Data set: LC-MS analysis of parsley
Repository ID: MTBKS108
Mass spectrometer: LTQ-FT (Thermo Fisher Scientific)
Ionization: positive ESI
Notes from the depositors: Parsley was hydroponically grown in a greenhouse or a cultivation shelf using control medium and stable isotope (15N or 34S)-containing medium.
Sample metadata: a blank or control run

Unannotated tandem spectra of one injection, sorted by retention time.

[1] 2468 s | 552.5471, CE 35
237.2874 (25), 284.0085 (48), 306.9197 (17), 357.1001 (55), 406.8943 (15), 411.3737 (39), 438.1921 (20), 439.1426 (49), 494.3739 (48), 506.1630 (33), 518.7313 (31), 533.5606 (100), 534.2404 (44), 535.1366 (36)

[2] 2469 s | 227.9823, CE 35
139.0878 (2), 169.0422 (4), 169.9271 (3), 186.8821 (100), 209.1196 (8), 210.1302 (8), 211.0522 (2)

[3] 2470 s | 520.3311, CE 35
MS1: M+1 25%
503.6978 (17), 504.3096 (100)

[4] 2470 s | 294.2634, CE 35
230.9383 (4), 249.0212 (100), 253.2400 (2), 276.0647 (6), 277.1429 (2)

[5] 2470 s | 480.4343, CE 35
165.0791 (17), 331.3382 (33), 379.3681 (64), 398.8934 (11), 404.9547 (70), 414.9147 (18), 426.1687 (15), 438.8958 (34), 452.0734 (26), 463.0513 (63), 465.7270 (32), 469.9836 (100)

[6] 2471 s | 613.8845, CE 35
281.0165 (39), 358.2369 (45), 373.4423 (64), 498.3779 (34), 555.2960 (18), 561.1791 (64), 585.1454 (100), 585.9576 (14), 596.2460 (45), 599.7974 (42)

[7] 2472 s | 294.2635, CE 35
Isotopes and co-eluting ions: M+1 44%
231.0536 (2), 249.0458 (100), 252.9941 (3), 276.0791 (5), 277.0332 (3)

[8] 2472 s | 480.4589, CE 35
227.8832 (26), 346.3336 (49), 358.1530 (87), 359.8311 (60), 380.3522 (31), 417.0378 (57), 420.9625 (100), 421.7526 (89), 434.4297 (65), 435.3168 (42), 439.0685 (46), 444.1282 (82), 461.4190 (36), 462.8042 (91)

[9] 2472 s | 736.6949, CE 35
451.0228 (89), 536.2410 (100), 709.9760 (47)

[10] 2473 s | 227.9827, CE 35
125.1017 (2), 169.1006 (3), 186.9716 (100), 191.2275 (2), 209.0682 (7), 210.1129 (11)

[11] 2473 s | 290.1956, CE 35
112.8882 (4), 147.1428 (6), 151.0800 (4), 167.1276 (5), 168.1295 (49), 169.1446 (9), 227.0666 (100), 230.8808 (7), 245.1494 (14), 248.9393 (20), 255.2671 (10), 272.0177 (58), 273.0810 (47), 280.8525 (4)

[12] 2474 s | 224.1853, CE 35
165.0847 (2), 178.0908 (3), 182.8407 (80), 200.8597 (5), 206.9923 (100), 208.1540 (8)

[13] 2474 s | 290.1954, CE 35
168.1645 (34), 169.0256 (8), 175.0440 (8), 179.0191 (8), 223.8336 (15), 227.0792 (100), 230.9911 (10), 244.0280 (21), 245.1057 (52), 249.2925 (12), 254.2947 (12), 255.2045 (9), 272.1259 (73), 272.9916 (97)

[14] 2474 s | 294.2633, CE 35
173.0937 (3), 249.0667 (100), 253.1085 (2), 276.2760 (8)

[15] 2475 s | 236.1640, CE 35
151.0577 (8), 166.0296 (100), 221.1985 (4)

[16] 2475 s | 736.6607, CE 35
534.2219 (25), 647.4440 (100), 675.2400 (62), 690.3559 (19), 700.0927 (55), 718.4988 (52)

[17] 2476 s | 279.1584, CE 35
148.9234 (28), 200.9939 (3), 203.1785 (4), 204.7886 (100), 221.0614 (6), 233.0759 (4), 237.0831 (4), 261.1719 (17)

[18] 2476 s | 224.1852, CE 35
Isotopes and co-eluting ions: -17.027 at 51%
165.0296 (2), 178.0845 (3), 182.9365 (72), 200.9113 (3), 207.0133 (100), 208.0929 (5)

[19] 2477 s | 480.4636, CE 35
277.3398 (20), 322.1148 (47), 352.0628 (24), 357.2204 (19), 399.2109 (47), 402.8585 (34), 435.9832 (79), 438.4876 (27), 444.4491 (29), 445.0796 (72), 462.2735 (100), 463.0351 (54), 466.1402 (13), 470.8712 (25)

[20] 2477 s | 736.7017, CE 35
608.2314 (35), 656.8111 (31), 668.0947 (45), 683.9053 (100), 697.9116 (28), 718.6968 (52)

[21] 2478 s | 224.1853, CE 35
165.0511 (2), 177.9679 (7), 182.9327 (92), 200.7633 (6), 206.2452 (7), 207.0788 (100), 208.1143 (10)

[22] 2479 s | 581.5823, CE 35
224.9678 (37), 291.1853 (15), 317.9733 (19), 350.9757 (10), 465.1000 (34), 470.2108 (11), 483.2238 (16), 484.5543 (8), 531.2700 (36), 534.8491 (100), 536.8771 (5), 564.1223 (8), 564.8499 (8), 571.5012 (17)

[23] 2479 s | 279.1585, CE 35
148.8765 (20), 200.9408 (3), 204.8283 (100), 221.1612 (3), 233.1317 (3), 233.9500 (3), 237.8884 (3), 243.2758 (6), 261.1213 (13)

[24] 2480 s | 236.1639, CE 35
151.0551 (10), 166.0468 (100), 221.0046 (3)

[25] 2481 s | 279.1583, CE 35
149.0267 (24), 167.0705 (3), 204.9036 (100), 221.1150 (5), 233.2316 (5), 237.0928 (2), 243.2224 (2), 250.9279 (3), 261.1315 (13)

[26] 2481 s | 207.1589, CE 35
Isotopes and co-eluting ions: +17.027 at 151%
88.9969 (23), 123.0061 (3), 133.0347 (50), 145.0161 (37), 151.0784 (100), 161.0285 (2), 162.9975 (2), 165.9400 (4), 189.1412 (10)

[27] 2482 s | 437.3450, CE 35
148.9212 (6), 201.1703 (3), 230.1905 (4), 261.8817 (14), 270.1972 (4), 280.1027 (2), 355.7998 (9), 374.1433 (7), 391.2765 (35), 392.0582 (100), 392.8972 (2), 414.6898 (3), 419.0854 (11), 420.1973 (6)

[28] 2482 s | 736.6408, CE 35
306.7379 (19), 450.8814 (29), 491.9100 (15), 644.1447 (30), 648.8267 (24), 652.3670 (44), 655.2569 (15), 689.9338 (73), 706.1251 (74), 718.8290 (26), 727.0306 (100)

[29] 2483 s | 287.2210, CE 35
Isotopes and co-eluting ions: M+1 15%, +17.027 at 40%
111.0388 (13), 125.0772 (10), 149.0717 (14), 160.9112 (9), 174.9770 (32), 177.1178 (25), 182.8349 (10), 184.9465 (9), 224.9141 (30), 241.0811 (14), 242.0729 (14), 245.9773 (9), 251.2672 (13), 269.1965 (100)

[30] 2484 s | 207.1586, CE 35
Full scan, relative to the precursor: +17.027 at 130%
89.0092 (20), 107.0031 (2), 132.9651 (47), 145.0612 (32), 149.1106 (2), 151.0331 (100), 165.8353 (2), 189.0645 (7)
